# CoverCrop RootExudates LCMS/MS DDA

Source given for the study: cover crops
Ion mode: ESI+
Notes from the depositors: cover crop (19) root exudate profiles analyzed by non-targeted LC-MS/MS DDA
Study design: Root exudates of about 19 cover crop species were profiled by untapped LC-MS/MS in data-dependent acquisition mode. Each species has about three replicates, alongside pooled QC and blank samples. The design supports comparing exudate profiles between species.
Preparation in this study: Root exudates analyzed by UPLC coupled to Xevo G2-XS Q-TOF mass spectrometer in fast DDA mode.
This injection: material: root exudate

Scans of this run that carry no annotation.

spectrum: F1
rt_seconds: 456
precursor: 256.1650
peaks:
  91.058: 188
  184.106: 174
  185.118: 409
  185.129: 333
  198.128: 204
  199.136: 1000
  200.141: 158
  213.156: 143
  228.083: 166
  229.097: 153
  230.098: 148
  241.088: 204
  241.107: 171
  241.180: 262

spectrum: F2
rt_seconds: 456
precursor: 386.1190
peaks:
  157.088: 38
  196.060: 42
  209.064: 132
  209.076: 91
  210.067: 42
  212.089: 64
  268.102: 43
  281.095: 91
  281.106: 329
  308.135: 39
  311.114: 84
  324.112: 1000
  325.118: 219
  342.183: 64

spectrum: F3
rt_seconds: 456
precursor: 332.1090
peaks:
  242.083: 45
  243.091: 1000
  244.098: 132
  255.096: 50
  256.100: 172
  257.106: 645
  258.107: 120
  259.112: 23
  300.118: 21
  301.122: 29

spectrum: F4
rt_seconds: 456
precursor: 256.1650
peaks:
  148.132: 118
  184.116: 153
  185.121: 663
  198.132: 132
  199.138: 1000
  200.144: 176
  209.115: 109
  211.051: 134
  213.152: 123
  229.088: 263
  230.104: 196
  238.165: 110
  241.099: 136
  241.183: 157

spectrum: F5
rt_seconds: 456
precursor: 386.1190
peaks:
  92.059: 55
  131.097: 36
  197.069: 53
  209.059: 87
  209.072: 249
  210.083: 103
  267.089: 72
  281.105: 522
  311.121: 75
  324.110: 1000
  324.126: 155
  325.112: 187
  340.102: 61
  386.123: 69

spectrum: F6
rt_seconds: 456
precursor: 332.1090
peaks:
  242.083: 29
  243.091: 1000
  244.087: 33
  244.096: 108
  255.086: 25
  255.096: 36
  256.098: 172
  257.108: 591
  258.108: 89
  258.121: 41
  273.105: 23
  300.113: 26

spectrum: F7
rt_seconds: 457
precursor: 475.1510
peaks:
  297.144: 42
  330.132: 66
  342.110: 57
  342.127: 217
  343.124: 89
  416.139: 1000
  417.144: 349
  417.157: 100
  430.154: 318
  431.163: 39
  458.148: 65
  458.168: 56
  459.158: 55
  459.190: 39

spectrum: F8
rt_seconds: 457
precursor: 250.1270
peaks:
  91.055: 210
  105.038: 258
  112.052: 228
  163.114: 248
  176.061: 202
  198.097: 255
  208.101: 252
  208.110: 389
  208.122: 406
  221.112: 359
  221.123: 849
  234.126: 583
  234.135: 375
  235.136: 1000

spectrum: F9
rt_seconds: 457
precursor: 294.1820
peaks:
  79.057: 382
  91.055: 599
  93.072: 651
  95.087: 1000
  95.092: 384
  121.071: 365
  121.099: 521
  131.087: 495
  181.019: 582
  199.144: 408
  221.119: 755
  223.130: 399
  264.181: 356
  279.193: 547

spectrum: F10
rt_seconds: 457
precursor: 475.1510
peaks:
  284.102: 72
  297.151: 106
  328.113: 74
  330.122: 110
  342.124: 580
  388.147: 86
  414.193: 100
  414.213: 90
  416.140: 1000
  416.156: 342
  417.129: 68
  417.148: 392
  418.152: 73
  430.158: 247

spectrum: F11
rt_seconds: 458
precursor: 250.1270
peaks:
  91.056: 180
  95.093: 142
  109.109: 241
  125.110: 203
  132.907: 139
  183.140: 149
  188.907: 156
  190.076: 142
  208.108: 471
  221.123: 742
  222.127: 278
  234.129: 1000
  235.130: 541
  235.143: 942

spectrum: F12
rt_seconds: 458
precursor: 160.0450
peaks:
  89.040: 261
  90.045: 177
  102.046: 219
  116.065: 82
  117.058: 1000
  118.061: 120
  128.050: 182
  129.056: 409
  130.056: 47
  131.048: 42
  131.090: 58
  144.047: 87
  145.046: 54
  145.054: 229

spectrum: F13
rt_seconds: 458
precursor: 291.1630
peaks:
  105.073: 449
  105.081: 573
  107.090: 697
  108.097: 382
  109.104: 449
  121.107: 540
  145.102: 483
  147.123: 438
  149.106: 1000
  161.885: 427
  175.099: 393
  175.123: 551
  246.067: 483
  250.067: 618

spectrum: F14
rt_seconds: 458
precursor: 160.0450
peaks:
  89.035: 58
  89.043: 133
  90.046: 330
  101.041: 98
  102.045: 105
  102.050: 126
  117.057: 1000
  118.072: 60
  128.050: 129
  128.059: 144
  129.055: 307
  129.063: 202
  144.044: 79
  145.053: 145

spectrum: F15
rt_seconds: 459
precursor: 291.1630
peaks:
  65.036: 293
  115.058: 1000
  120.083: 319
  123.075: 259
  129.076: 310
  131.087: 328
  135.122: 440
  141.043: 259
  157.108: 276
  160.118: 276
  171.118: 284
  236.148: 638
  245.171: 250
  251.143: 638

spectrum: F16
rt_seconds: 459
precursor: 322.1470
peaks:
  91.057: 608
  109.105: 446
  112.997: 554
  137.095: 500
  149.033: 1000
  150.068: 473
  184.078: 567
  185.134: 932
  214.121: 487
  224.143: 595
  238.112: 743
  259.210: 473
  281.089: 567
  294.061: 581

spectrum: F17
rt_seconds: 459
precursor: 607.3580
peaks:
  160.074: 84
  161.080: 51
  227.140: 57
  296.161: 51
  297.171: 1000
  298.170: 47
  333.204: 726
  334.202: 60
  334.216: 140
  351.197: 60
  359.104: 129
  397.228: 48
  549.320: 87
  559.156: 50

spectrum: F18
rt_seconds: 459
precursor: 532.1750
peaks:
  143.059: 105
  144.090: 100
  201.065: 452
  328.115: 163
  329.112: 508
  329.125: 193
  330.121: 184
  343.118: 1000
  371.123: 165
  372.123: 229
  441.135: 525
  442.135: 173
  442.152: 132
  501.173: 195

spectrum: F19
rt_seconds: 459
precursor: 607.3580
peaks:
  140.062: 106
  160.082: 135
  214.126: 89
  286.147: 104
  295.147: 384
  297.163: 755
  298.173: 308
  318.092: 235
  333.205: 1000
  333.227: 164
  334.211: 423
  335.215: 358
  382.138: 109
  547.287: 135

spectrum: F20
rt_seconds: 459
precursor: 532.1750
peaks:
  160.078: 142
  199.157: 151
  201.068: 191
  207.065: 184
  225.125: 169
  230.143: 236
  329.112: 309
  329.124: 298
  343.119: 1000
  344.197: 163
  441.129: 177
  486.320: 172
  500.176: 190
  532.174: 136

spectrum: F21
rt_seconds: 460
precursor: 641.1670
peaks:
  207.065: 121
  229.048: 1000
  229.067: 440
  229.080: 242
  413.118: 158
  435.103: 281
  567.704: 92

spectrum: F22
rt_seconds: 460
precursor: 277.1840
peaks:
  79.052: 392
  91.053: 980
  93.069: 670
  95.085: 446
  95.090: 387
  105.068: 851
  107.085: 765
  109.101: 532
  135.125: 531
  201.044: 1000
  208.112: 405
  220.073: 405
  260.123: 911
  263.170: 434

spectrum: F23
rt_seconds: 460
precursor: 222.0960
peaks:
  81.068: 29
  91.052: 43
  105.072: 32
  121.107: 53
  166.084: 29
  181.093: 30
  191.077: 36
  192.078: 59
  193.089: 31
  205.171: 42
  206.097: 109
  206.109: 57
  207.105: 1000
  208.110: 120

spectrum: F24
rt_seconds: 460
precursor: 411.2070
peaks:
  111.089: 39
  173.080: 1000
  211.169: 32
  269.227: 33
  271.152: 97
  279.159: 44
  297.039: 32
  311.182: 45
  324.153: 33
  361.273: 33
  370.117: 216
  371.156: 61
  371.236: 111
  380.208: 72

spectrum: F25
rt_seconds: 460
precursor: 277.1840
peaks:
  79.053: 575
  91.055: 1000
  93.070: 551
  105.071: 695
  107.086: 642
  119.082: 377
  119.092: 539
  121.105: 683
  135.118: 359
  161.093: 353
  161.138: 347
  201.043: 982
  234.131: 485
  260.109: 425

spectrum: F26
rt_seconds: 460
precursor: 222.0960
peaks:
  79.057: 36
  117.074: 24
  141.031: 21
  165.072: 57
  166.077: 24
  179.106: 23
  180.080: 26
  193.087: 30
  194.092: 48
  198.958: 23
  206.089: 46
  206.100: 86
  207.105: 1000
  208.107: 61

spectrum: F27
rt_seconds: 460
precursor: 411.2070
peaks:
  173.078: 1000
  173.088: 170
  271.153: 55
  370.108: 64
  382.214: 37

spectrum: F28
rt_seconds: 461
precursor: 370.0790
peaks:
  97.067: 312
  108.033: 139
  111.044: 172
  116.043: 195
  225.144: 172
  259.216: 144
  272.134: 139
  283.130: 304
  287.198: 167
  311.134: 377
  328.186: 153
  329.135: 1000
  329.171: 223
  330.142: 302

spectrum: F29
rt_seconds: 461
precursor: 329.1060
peaks:
  91.053: 222
  129.036: 201
  142.085: 217
  149.031: 455
  160.122: 228
  243.105: 201
  247.124: 418
  258.155: 206
  259.093: 312
  271.135: 233
  285.023: 233
  311.258: 280
  312.173: 196
  312.271: 1000

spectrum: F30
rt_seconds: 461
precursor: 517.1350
peaks:
  139.003: 240
  152.047: 261
  197.005: 741
  210.014: 659
  211.020: 369
  267.086: 70
  269.102: 241
  269.117: 67
  270.110: 87
  326.063: 1000
  327.069: 126
  427.129: 144
  455.121: 634
  456.122: 92

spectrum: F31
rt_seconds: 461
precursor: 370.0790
peaks:
  146.995: 105
  153.055: 139
  176.049: 132
  176.091: 86
  188.056: 76
  249.175: 144
  254.253: 90
  269.208: 88
  283.057: 90
  329.133: 1000
  329.157: 78
  330.137: 134
  330.202: 110
  352.189: 124

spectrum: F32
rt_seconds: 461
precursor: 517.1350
peaks:
  139.000: 309
  152.048: 345
  197.006: 842
  210.013: 790
  211.021: 340
  267.090: 100
  269.105: 371
  270.115: 97
  298.068: 132
  326.062: 1000
  327.071: 265
  427.128: 129
  455.125: 735
  456.124: 191

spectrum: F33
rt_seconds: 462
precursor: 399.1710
peaks:
  207.067: 230
  237.064: 364
  253.070: 147
  283.102: 249
  283.114: 1000
  283.123: 593
  284.121: 196
  297.130: 180
  310.100: 184
  327.128: 258
  327.152: 210
  328.152: 237
  343.135: 576
  369.109: 147

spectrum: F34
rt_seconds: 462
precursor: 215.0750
peaks:
  81.072: 198
  91.054: 323
  105.033: 216
  109.067: 126
  115.054: 121
  117.074: 117
  128.060: 306
  128.067: 150
  129.067: 265
  141.069: 1000
  153.071: 450
  154.078: 742
  155.080: 134
  169.100: 160

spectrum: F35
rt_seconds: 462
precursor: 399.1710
peaks:
  170.085: 131
  207.059: 179
  224.063: 172
  278.121: 129
  281.131: 270
  283.115: 1000
  284.122: 247
  284.175: 124
  296.159: 131
  309.137: 202
  327.151: 235
  343.141: 859
  344.134: 141
  355.227: 116

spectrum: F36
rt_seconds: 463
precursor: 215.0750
peaks:
  79.056: 129
  91.052: 179
  91.058: 127
  115.054: 162
  127.054: 100
  128.062: 525
  129.067: 171
  141.071: 1000
  142.080: 153
  143.086: 93
  153.068: 175
  154.079: 840
  169.099: 186
  170.106: 93

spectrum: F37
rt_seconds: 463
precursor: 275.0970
peaks:
  77.040: 142
  105.034: 1000
  106.036: 31
  129.072: 37
  137.060: 164
  141.069: 31
  143.084: 48
  154.079: 29
  169.098: 57
  169.107: 69
  173.063: 48
  197.098: 30
  215.109: 32
  243.098: 35

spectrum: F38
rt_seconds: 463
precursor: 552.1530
peaks:
  312.087: 122
  343.104: 1000
  344.109: 156

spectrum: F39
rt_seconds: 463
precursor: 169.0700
peaks:
  115.053: 401
  116.061: 38
  127.051: 34
  128.061: 292
  128.072: 69
  129.066: 35
  141.070: 576
  142.079: 77
  151.050: 67
  152.060: 138
  152.068: 109
  153.071: 1000
  154.077: 659
  155.083: 42

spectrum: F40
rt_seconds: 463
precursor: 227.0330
peaks:
  65.039: 54
  92.050: 171
  93.056: 67
  105.048: 61
  109.010: 146
  118.051: 116
  124.021: 1000
  124.028: 500
  149.017: 208
  149.024: 71
  150.027: 72
  172.077: 93
  186.098: 153
  194.086: 153

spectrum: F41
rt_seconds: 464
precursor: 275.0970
peaks:
  77.039: 66
  77.043: 21
  105.034: 1000
  106.034: 25
  137.060: 216
  141.073: 29
  143.086: 34
  154.077: 24
  169.101: 110
  173.061: 42
  197.098: 36
  215.108: 26
  243.092: 25

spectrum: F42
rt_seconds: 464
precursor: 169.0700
peaks:
  91.055: 79
  115.053: 368
  115.061: 96
  127.046: 39
  127.057: 63
  128.056: 49
  128.065: 199
  141.073: 474
  142.073: 67
  152.064: 156
  153.070: 1000
  154.074: 273
  154.084: 147
  155.081: 77

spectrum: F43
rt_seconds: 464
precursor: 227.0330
peaks:
  91.060: 66
  92.048: 111
  92.052: 85
  104.052: 63
  105.079: 74
  118.050: 165
  124.022: 1000
  125.023: 71
  141.080: 93
  149.017: 202
  150.024: 86
  186.090: 124
  194.084: 132
  199.117: 74

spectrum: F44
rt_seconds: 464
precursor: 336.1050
peaks:
  118.065: 133
  130.057: 62
  132.046: 75
  147.067: 321
  147.076: 85
  158.047: 937
  158.056: 294
  159.051: 61
  219.091: 56
  247.082: 59
  273.091: 1000
  274.098: 928
  275.104: 153
  305.119: 66

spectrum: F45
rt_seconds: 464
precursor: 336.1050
peaks:
  118.070: 53
  130.052: 61
  132.042: 130
  147.065: 138
  147.073: 95
  158.048: 942
  159.049: 69
  159.058: 50
  219.092: 50
  245.100: 64
  260.154: 50
  273.090: 778
  274.098: 1000
  275.099: 110

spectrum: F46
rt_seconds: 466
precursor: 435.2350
peaks:
  139.057: 812
  181.094: 588
  258.115: 565
  286.069: 671
  293.139: 1000
  334.231: 459
  336.306: 459
  342.849: 482
  358.140: 530
  373.148: 612
  374.122: 812
  393.152: 612
  393.199: 506
  417.225: 482

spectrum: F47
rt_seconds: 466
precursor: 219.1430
peaks:
  91.050: 146
  93.074: 258
  105.075: 151
  115.054: 119
  119.085: 657
  121.069: 111
  121.101: 164
  130.083: 113
  133.102: 402
  145.101: 236
  188.119: 190
  192.082: 124
  203.133: 154
  203.144: 1000

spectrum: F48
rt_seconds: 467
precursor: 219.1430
peaks:
  105.071: 273
  117.083: 114
  119.084: 283
  121.102: 417
  121.113: 149
  133.102: 291
  145.101: 235
  174.142: 207
  175.146: 182
  184.006: 139
  188.118: 172
  203.142: 1000
  203.156: 352
  204.087: 131

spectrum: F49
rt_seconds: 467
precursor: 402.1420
peaks:
  107.048: 43
  135.082: 142
  186.055: 22
  220.079: 27
  237.081: 113
  238.085: 32
  268.096: 383
  269.106: 64
  308.128: 26
  356.128: 1000
  357.132: 172
  357.150: 27
  370.145: 91
  371.151: 57

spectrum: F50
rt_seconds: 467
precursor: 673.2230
peaks:
  320.097: 23
  367.099: 161
  482.142: 1000
  483.144: 162
  483.167: 25
  513.154: 28
  513.175: 25

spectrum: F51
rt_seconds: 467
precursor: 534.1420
peaks:
  312.051: 129
  313.053: 24
  313.064: 53
  343.071: 1000
  344.073: 71
  346.093: 341
  347.106: 106
  375.329: 20
  441.106: 75
  462.438: 39
  472.135: 22
  473.136: 31
  503.143: 130

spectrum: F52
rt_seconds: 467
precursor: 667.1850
peaks:
  157.047: 94
  215.082: 97
  215.093: 101
  265.109: 336
  266.115: 193
  299.089: 104
  327.097: 101
  397.213: 166
  453.109: 1000
  453.129: 202
  454.124: 209
  506.161: 134
  618.809: 92
  638.352: 104

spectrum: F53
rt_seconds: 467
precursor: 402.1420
peaks:
  107.053: 36
  135.080: 116
  186.052: 46
  237.079: 94
  268.098: 328
  269.096: 37
  269.107: 73
  277.108: 58
  338.116: 47
  356.128: 1000
  357.126: 130
  357.142: 119
  370.144: 125
  371.152: 90

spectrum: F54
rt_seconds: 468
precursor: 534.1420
peaks:
  160.072: 38
  270.053: 38
  312.052: 121
  343.069: 1000
  344.070: 90
  344.081: 42
  346.094: 308
  367.750: 61
  441.102: 63
  472.133: 107
  484.225: 43
  503.145: 78
  503.237: 53
  504.147: 40

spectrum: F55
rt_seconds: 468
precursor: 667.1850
peaks:
  177.116: 96
  207.067: 128
  207.081: 131
  215.091: 493
  265.105: 463
  266.172: 96
  403.114: 296
  412.169: 109
  443.125: 135
  453.120: 1000
  454.114: 279
  539.716: 122
  606.288: 155
  641.391: 181

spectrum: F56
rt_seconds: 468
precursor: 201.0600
peaks:
  115.054: 305
  127.052: 137
  128.063: 365
  129.067: 349
  129.076: 395
  141.071: 126
  152.064: 125
  153.067: 349
  153.075: 441
  154.074: 332
  154.082: 210
  155.085: 1000
  155.093: 320
  156.086: 127

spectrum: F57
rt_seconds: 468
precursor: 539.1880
peaks:
  112.121: 27
  195.064: 124
  195.075: 26
  233.171: 27
  281.100: 929
  281.124: 27
  282.102: 52
  283.114: 27
  327.077: 45
  367.136: 1000
  368.138: 205
  389.108: 61
  453.171: 451
  454.171: 119

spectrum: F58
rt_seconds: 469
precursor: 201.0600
peaks:
  91.053: 422
  91.060: 138
  115.054: 500
  117.076: 128
  127.054: 246
  128.062: 647
  129.073: 539
  141.066: 254
  153.072: 1000
  154.070: 158
  154.077: 151
  154.085: 302
  155.082: 380
  155.091: 870

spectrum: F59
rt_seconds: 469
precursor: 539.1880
peaks:
  195.062: 161
  281.100: 1000
  282.105: 138
  303.133: 21
  359.178: 42
  367.135: 971
  368.134: 74
  368.152: 59
  389.111: 33
  406.198: 32
  453.181: 450
  454.178: 134

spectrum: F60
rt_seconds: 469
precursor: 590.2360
peaks:
  284.116: 33
  398.159: 22
  399.159: 708
  400.161: 112
  400.175: 48
  430.178: 1000
  431.184: 234

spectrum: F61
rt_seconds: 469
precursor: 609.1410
peaks:
  179.031: 193
  179.037: 282
  207.063: 283
  229.054: 160
  265.104: 1000
  265.117: 265
  266.111: 160
  295.136: 208
  296.131: 223
  365.681: 148
  385.088: 180
  471.163: 464
  568.266: 151
  591.378: 170

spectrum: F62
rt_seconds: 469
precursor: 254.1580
peaks:
  81.060: 324
  95.089: 485
  107.091: 467
  109.103: 404
  123.119: 663
  171.108: 593
  184.112: 1000
  210.128: 401
  211.143: 671
  225.147: 365
  239.127: 551
  239.138: 545
  239.169: 646
  254.156: 576

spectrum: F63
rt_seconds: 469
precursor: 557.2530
peaks:
  139.077: 101
  174.058: 89
  207.073: 101
  229.050: 231
  254.190: 87
  391.227: 187
  391.250: 780
  392.237: 85
  402.158: 67
  405.194: 77
  459.221: 80
  526.178: 132
  526.775: 69
  557.258: 1000

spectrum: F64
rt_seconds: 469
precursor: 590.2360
peaks:
  399.161: 770
  400.165: 110
  430.179: 1000
  431.181: 218

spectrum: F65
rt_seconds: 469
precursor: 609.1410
peaks:
  179.035: 754
  189.056: 154
  229.052: 487
  265.106: 1000
  265.114: 657
  266.118: 305
  295.135: 173
  335.224: 175
  385.098: 229
  471.164: 459
  504.182: 196
  520.216: 189
  547.259: 168
  581.300: 343

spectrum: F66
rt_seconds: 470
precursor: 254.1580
peaks:
  79.055: 534
  95.087: 526
  121.100: 466
  121.107: 458
  123.118: 610
  170.094: 589
  170.100: 559
  182.096: 517
  196.110: 449
  198.097: 460
  236.144: 568
  238.158: 587
  239.134: 619
  254.160: 1000

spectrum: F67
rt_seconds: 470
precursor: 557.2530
peaks:
  171.099: 125
  207.065: 168
  229.050: 293
  318.097: 113
  333.131: 125
  344.149: 129
  373.236: 182
  387.165: 208
  391.250: 1000
  392.239: 154
  392.251: 202
  407.215: 164
  517.325: 210
  548.370: 113

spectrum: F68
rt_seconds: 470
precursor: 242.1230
peaks:
  95.087: 80
  123.121: 94
  158.095: 61
  158.102: 69
  186.094: 556
  187.097: 78
  198.088: 66
  200.108: 1000
  202.046: 68
  209.117: 92
  209.125: 95
  212.096: 96
  212.110: 362
  213.112: 183

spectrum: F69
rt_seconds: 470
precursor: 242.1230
peaks:
  109.103: 82
  143.082: 88
  158.103: 88
  182.099: 103
  186.091: 286
  187.090: 68
  194.096: 78
  200.108: 1000
  209.120: 76
  209.131: 75
  212.113: 336
  213.109: 74
  214.132: 61
  215.077: 61

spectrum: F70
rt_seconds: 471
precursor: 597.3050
peaks:
  132.059: 367
  299.075: 424
  400.217: 375
  409.219: 1000
  437.229: 657
  455.114: 301
  476.075: 659
  501.158: 497
  516.159: 407
  536.133: 358
  561.275: 440
  567.166: 310
  567.196: 367
  567.232: 489

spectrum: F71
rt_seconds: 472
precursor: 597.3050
peaks:
  178.123: 659
  211.098: 1000
  218.011: 439
  327.145: 439
  383.140: 426
  399.101: 426
  409.220: 969
  423.133: 633
  437.214: 620
  446.257: 530
  448.200: 633
  484.226: 543
  557.173: 982
  588.309: 504

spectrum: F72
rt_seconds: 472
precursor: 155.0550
peaks:
  72.937: 76
  77.040: 34
  115.056: 692
  116.052: 33
  126.049: 137
  127.054: 807
  128.062: 1000
  129.065: 122
  129.074: 57
  130.990: 35
  151.057: 72
  152.063: 298
  153.067: 417
  153.077: 281

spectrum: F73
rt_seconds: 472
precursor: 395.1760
peaks:
  105.077: 115
  145.019: 101
  161.138: 89
  173.134: 171
  197.089: 173
  215.151: 229
  273.139: 440
  273.148: 142
  307.102: 214
  307.121: 1000
  340.135: 89
  343.066: 91
  349.287: 87
  377.191: 111

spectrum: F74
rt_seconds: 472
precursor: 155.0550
peaks:
  72.939: 122
  77.037: 129
  101.042: 94
  115.054: 622
  127.053: 649
  128.055: 462
  128.064: 301
  128.073: 110
  129.068: 243
  141.076: 51
  152.060: 174
  152.070: 96
  153.070: 1000
  153.080: 148

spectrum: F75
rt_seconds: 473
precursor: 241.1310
peaks:
  81.069: 279
  93.073: 313
  95.092: 505
  115.058: 370
  121.065: 830
  121.075: 283
  167.079: 275
  171.101: 383
  186.092: 861
  200.103: 833
  200.112: 1000
  200.203: 626
  224.055: 271
  224.148: 272

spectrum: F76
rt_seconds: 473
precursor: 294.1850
peaks:
  105.066: 418
  117.069: 211
  119.091: 287
  147.120: 332
  175.112: 1000
  175.122: 295
  185.098: 230
  201.169: 275
  213.037: 370
  231.100: 226
  235.151: 204
  236.137: 205
  236.149: 264
  253.164: 302

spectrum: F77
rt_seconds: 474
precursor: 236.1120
peaks:
  206.103: 26
  207.108: 29
  208.111: 75
  220.113: 99
  221.120: 1000
  222.125: 103

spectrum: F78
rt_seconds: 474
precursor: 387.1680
peaks:
  83.050: 60
  101.058: 27
  175.016: 1000
  176.022: 54
  203.106: 36
  227.045: 30
  231.080: 58
  275.071: 232
  331.133: 585
  332.134: 47
  347.180: 27

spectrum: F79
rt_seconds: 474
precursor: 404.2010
peaks:
  175.112: 151
  203.107: 1000
  204.112: 105
  207.137: 42
  217.128: 64
  231.102: 166
  235.133: 500
  236.135: 48
  263.129: 880
  264.131: 127
  267.159: 87
  295.149: 48
  327.186: 43
  404.205: 35

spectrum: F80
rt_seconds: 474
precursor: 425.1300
peaks:
  95.052: 522
  119.089: 851
  130.069: 537
  205.125: 657
  215.080: 552
  255.145: 627
  262.136: 567
  275.948: 463
  287.197: 552
  289.122: 955
  301.067: 597
  362.179: 493
  389.234: 1000
  399.794: 716

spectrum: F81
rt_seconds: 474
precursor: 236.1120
peaks:
  206.097: 54
  208.110: 51
  220.112: 82
  221.121: 1000
  222.127: 181

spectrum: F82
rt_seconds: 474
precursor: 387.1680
peaks:
  83.048: 60
  101.066: 30
  175.018: 1000
  176.023: 42
  227.047: 118
  227.057: 39
  231.080: 76
  275.060: 67
  275.069: 170
  276.072: 28
  331.132: 493
  331.149: 128
  332.133: 55
  387.173: 39

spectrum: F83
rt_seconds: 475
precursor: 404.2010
peaks:
  175.112: 203
  203.107: 755
  204.109: 83
  207.142: 43
  217.124: 69
  231.098: 138
  231.111: 103
  235.132: 362
  235.146: 125
  236.134: 45
  263.127: 1000
  264.129: 94
  264.141: 44
  267.161: 95

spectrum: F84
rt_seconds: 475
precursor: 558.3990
peaks:
  117.088: 1000
  117.097: 778
  147.078: 126
  173.121: 126
  175.130: 511
  175.146: 145
  233.177: 116
  234.176: 166
  408.343: 187
  411.178: 180
  420.134: 149
  440.262: 121
  516.329: 117
  517.387: 131

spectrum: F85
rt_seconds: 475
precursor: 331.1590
peaks:
  123.082: 232
  175.014: 114
  175.025: 206
  193.087: 648
  194.089: 129
  203.109: 132
  260.101: 133
  271.102: 163
  273.144: 1000
  273.155: 568
  274.152: 336
  285.116: 116
  290.174: 160
  314.210: 271

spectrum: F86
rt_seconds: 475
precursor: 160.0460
peaks:
  76.027: 101
  89.039: 108
  90.043: 216
  90.051: 310
  101.044: 138
  102.047: 204
  103.052: 103
  117.057: 1000
  128.050: 105
  128.058: 389
  129.058: 595
  130.073: 97
  145.054: 125
  145.066: 101

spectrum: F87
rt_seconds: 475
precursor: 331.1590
peaks:
  123.079: 160
  132.047: 173
  136.088: 74
  191.123: 78
  193.082: 363
  203.104: 70
  249.055: 99
  273.145: 1000
  274.151: 152
  281.089: 72
  285.203: 72
  287.202: 89
  316.169: 74
  331.157: 80

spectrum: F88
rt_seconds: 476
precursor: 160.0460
peaks:
  89.041: 92
  90.039: 83
  90.049: 305
  91.060: 123
  101.043: 128
  102.048: 242
  117.058: 1000
  118.061: 106
  128.051: 213
  129.052: 97
  129.060: 500
  130.065: 119
  145.049: 97
  145.064: 82

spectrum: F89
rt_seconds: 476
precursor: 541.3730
peaks:
  59.051: 378
  117.094: 1000
  119.092: 132
  160.081: 188
  175.128: 406
  283.109: 138
  320.127: 164
  353.139: 150
  393.222: 155
  432.153: 152
  477.257: 158
  477.284: 135
  513.261: 147
  541.373: 334

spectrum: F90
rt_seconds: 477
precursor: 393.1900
peaks:
  111.124: 175
  129.054: 1000
  194.108: 214
  197.076: 212
  197.116: 164
  209.115: 194
  243.178: 224
  276.185: 224
  293.158: 313
  295.198: 164
  335.222: 950
  353.094: 313
  353.187: 246
  393.189: 444

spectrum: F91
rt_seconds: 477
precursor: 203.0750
peaks:
  69.069: 197
  91.051: 322
  105.075: 1000
  115.057: 500
  119.088: 333
  129.077: 235
  131.068: 348
  131.085: 315
  142.070: 199
  142.077: 416
  145.066: 324
  163.065: 183
  177.064: 212
  203.077: 823
